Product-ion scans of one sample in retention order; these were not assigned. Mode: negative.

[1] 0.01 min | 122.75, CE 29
[58.82,45], [77.63,51], [93.92,69], [99.05,12], [103.69,100],
[104.84,54], [122.92,999]

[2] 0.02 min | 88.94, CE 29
[88.00,93], [88.78,999]

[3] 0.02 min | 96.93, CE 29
[52.66,28], [96.67,999]

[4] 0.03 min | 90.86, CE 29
[88.74,15], [90.72,999]

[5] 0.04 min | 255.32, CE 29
[195.16,43], [211.02,293], [234.71,56], [236.03,213], [237.17,453],
[241.19,44], [241.95,80], [242.90,32], [246.09,46], [255.33,999]

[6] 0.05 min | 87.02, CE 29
[85.83,80], [86.75,999]

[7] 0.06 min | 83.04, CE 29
[82.71,999]

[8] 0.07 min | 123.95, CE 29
[61.72,999], [79.53,804], [103.81,44], [104.83,63], [123.81,276]

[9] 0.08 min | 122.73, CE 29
[59.91,32], [77.68,93], [103.91,61], [104.94,53], [122.80,999]

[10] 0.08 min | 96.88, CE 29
[52.74,30], [96.67,999]

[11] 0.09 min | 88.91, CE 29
[58.98,1], [88.66,999]

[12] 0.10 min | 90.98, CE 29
[89.21,53], [90.91,999]

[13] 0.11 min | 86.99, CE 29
[85.85,86], [86.74,999]

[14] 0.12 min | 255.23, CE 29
[180.95,59], [192.16,47], [193.11,32], [211.01,88], [215.01,30],
[235.67,32], [236.87,281], [237.69,118], [241.17,45], [255.30,999]

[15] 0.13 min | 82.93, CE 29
[81.75,43], [82.70,999]

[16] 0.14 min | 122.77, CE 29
[59.92,8], [60.91,10], [75.96,6], [77.99,35], [94.99,9],
[103.90,19], [104.73,65], [122.92,999]

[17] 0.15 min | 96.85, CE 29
[52.75,31], [96.65,999]

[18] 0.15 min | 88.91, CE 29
[88.23,258], [88.97,999]

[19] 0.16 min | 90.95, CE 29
[88.89,12], [90.75,999]

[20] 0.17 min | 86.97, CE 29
[85.96,127], [86.71,999]

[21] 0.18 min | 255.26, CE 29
[149.96,72], [180.06,61], [192.92,86], [211.26,90], [233.94,102],
[235.88,136], [237.12,730], [238.10,159], [241.01,62], [255.14,999]

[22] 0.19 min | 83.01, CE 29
[82.08,84], [82.72,999]

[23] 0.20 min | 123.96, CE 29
[61.79,999], [79.07,132], [79.69,603], [104.88,46], [123.84,234]

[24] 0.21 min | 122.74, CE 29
[58.84,44], [59.81,41], [77.82,71], [92.95,65], [103.96,35],
[104.98,70], [122.88,999]

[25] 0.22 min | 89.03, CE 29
[70.89,1], [88.71,999]

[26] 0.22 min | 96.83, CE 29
[52.71,26], [96.77,999]

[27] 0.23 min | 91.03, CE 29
[88.75,10], [90.88,999]

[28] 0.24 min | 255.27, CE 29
[191.88,89], [192.95,142], [211.06,183], [212.12,69], [227.82,78],
[236.64,88], [237.31,543], [238.08,45], [241.16,105], [255.32,999]

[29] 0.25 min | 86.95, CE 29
[85.74,99], [86.68,999]

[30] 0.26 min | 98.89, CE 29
[54.78,40], [98.84,999]

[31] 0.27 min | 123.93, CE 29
[61.68,999], [79.50,830], [104.89,39], [123.79,309]

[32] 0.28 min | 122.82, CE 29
[59.79,49], [75.01,6], [77.84,84], [78.92,18], [93.95,13],
[103.84,59], [104.78,40], [122.98,999]

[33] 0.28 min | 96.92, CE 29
[52.81,30], [96.63,999]

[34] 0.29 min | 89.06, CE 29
[71.00,1], [88.73,999]

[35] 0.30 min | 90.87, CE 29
[88.77,15], [90.77,999]

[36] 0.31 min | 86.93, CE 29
[85.98,129], [86.83,999]

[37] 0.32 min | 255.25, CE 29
[155.14,41], [210.95,258], [212.04,82], [227.27,44], [230.71,78],
[234.40,87], [235.80,151], [236.91,461], [238.31,83], [255.25,999]

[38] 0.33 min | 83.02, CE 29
[81.92,40], [82.81,999]

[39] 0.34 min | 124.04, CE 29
[61.72,999], [78.04,22], [79.21,198], [79.84,514], [104.88,31],
[105.71,20], [123.88,273]

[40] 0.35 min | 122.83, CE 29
[59.66,38], [77.80,56], [78.62,27], [92.99,6], [93.79,39],
[103.90,44], [104.96,48], [105.95,15], [122.80,999]

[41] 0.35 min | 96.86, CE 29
[52.83,23], [96.74,999]

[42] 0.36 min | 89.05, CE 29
[58.90,1], [88.68,999]

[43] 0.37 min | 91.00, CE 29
[88.85,17], [90.68,999]

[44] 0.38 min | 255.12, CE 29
[182.31,53], [192.11,54], [193.18,99], [211.22,51], [227.85,89],
[228.99,53], [234.41,43], [237.11,257], [238.06,76], [255.28,999]

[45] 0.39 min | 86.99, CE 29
[85.69,56], [86.77,999]

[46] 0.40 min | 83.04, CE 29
[81.80,33], [82.73,999]

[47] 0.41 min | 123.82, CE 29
[61.67,999], [78.35,29], [79.49,752], [104.10,25], [104.93,65],
[123.87,228]

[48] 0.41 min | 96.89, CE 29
[52.77,28], [96.64,999]

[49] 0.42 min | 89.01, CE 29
[87.95,105], [88.70,999]

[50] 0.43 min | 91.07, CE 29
[88.95,20], [90.87,999]

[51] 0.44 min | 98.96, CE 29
[54.71,30], [72.09,2], [98.79,999]

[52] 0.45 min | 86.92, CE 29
[86.63,999]

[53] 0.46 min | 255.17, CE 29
[134.93,51], [194.71,45], [211.14,70], [224.26,131], [225.13,56],
[235.77,77], [237.15,431], [237.95,94], [242.77,153], [255.39,999]

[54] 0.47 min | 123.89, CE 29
[61.66,999], [78.36,28], [79.66,752], [103.87,38], [104.84,33],
[123.81,331]

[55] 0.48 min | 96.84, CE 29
[52.71,35], [96.79,999]

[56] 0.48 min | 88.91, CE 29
[70.90,1], [74.90,1], [88.75,999]

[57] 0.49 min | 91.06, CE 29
[75.93,1], [77.02,1], [88.71,18], [90.85,999]

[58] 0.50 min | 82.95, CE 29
[81.74,44], [82.78,999]

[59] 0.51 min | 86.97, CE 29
[86.06,146], [86.71,999]

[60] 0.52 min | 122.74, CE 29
[58.83,47], [59.75,112], [77.81,53], [89.02,9], [89.88,58],
[92.65,40], [103.85,95], [104.70,150], [122.80,999]

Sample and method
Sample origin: Nicotiana tabacum
Sample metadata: method: LC-MS negative ion mode, Thermo LTQ; material: leaf; strain: White Burley
Project: M-CMV infected Nicotiana tabacum
